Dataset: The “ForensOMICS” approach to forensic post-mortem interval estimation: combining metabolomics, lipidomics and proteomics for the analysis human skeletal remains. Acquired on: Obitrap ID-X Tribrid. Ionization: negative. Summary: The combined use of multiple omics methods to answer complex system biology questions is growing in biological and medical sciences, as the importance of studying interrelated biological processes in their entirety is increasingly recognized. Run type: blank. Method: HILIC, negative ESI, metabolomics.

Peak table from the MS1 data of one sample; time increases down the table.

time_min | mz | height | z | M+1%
2.16 | 186.114 | 7.4e3 | - | -
2.16 | 238.932 | 2.7e4 | - | -
2.16 | 256.961 | 1.2e4 | - | -
2.16 | 317.951 | 1.0e4 | - | -
2.16 | 242.103 | 1.0e4 | - | -
2.16 | 173.118 | 9.7e3 | - | -
2.16 | 388.859 | 9.3e3 | - | -
2.17 | 401.925 | 2.9e4 | - | -
2.17 | 355.978 | 1.3e4 | - | -
2.17 | 368.900 | 1.1e4 | - | -
2.17 | 168.981 | 1.1e4 | - | -
2.17 | 537.901 | 9.5e3 | - | -
2.17 | 482.866 | 9.2e3 | - | -
2.17 | 207.942 | 8.9e3 | - | -
2.17 | 319.873 | 8.5e3 | - | -
2.17 | 378.918 | 8.0e3 | - | -
2.17 | 146.973 | 8.0e3 | - | -
2.17 | 172.958 | 4.9e4 | - | -
2.17 | 376.920 | 1.6e4 | - | -
2.17 | 211.098 | 1.1e4 | - | -
2.17 | 279.000 | 8.2e3 | - | -
2.17 | 274.932 | 7.9e3 | - | -
2.18 | 122.025 | 2.8e4 | - | -
2.18 | 137.036 | 1.2e4 | - | -
2.18 | 398.124 | 1.7e4 | - | -
2.18 | 286.912 | 1.1e4 | - | -
2.18 | 173.957 | 7.3e3 | - | -
2.19 | 278.000 | 6.2e4 | - | -
2.19 | 310.096 | 1.9e4 | - | -
2.19 | 145.051 | 1.0e4 | - | -
2.19 | 144.067 | 7.7e3 | - | -
2.20 | 300.912 | 1.4e4 | - | -
2.20 | 387.860 | 1.0e4 | - | -
2.20 | 121.944 | 1.0e4 | - | -
2.20 | 240.945 | 8.8e3 | - | -
2.20 | 146.973 | 7.3e3 | - | -
2.20 | 374.906 | 1.9e4 | - | -
2.20 | 436.887 | 1.6e4 | - | -
2.21 | 165.069 | 8.8e3 | - | -
2.21 | 126.987 | 1.3e4 | - | -
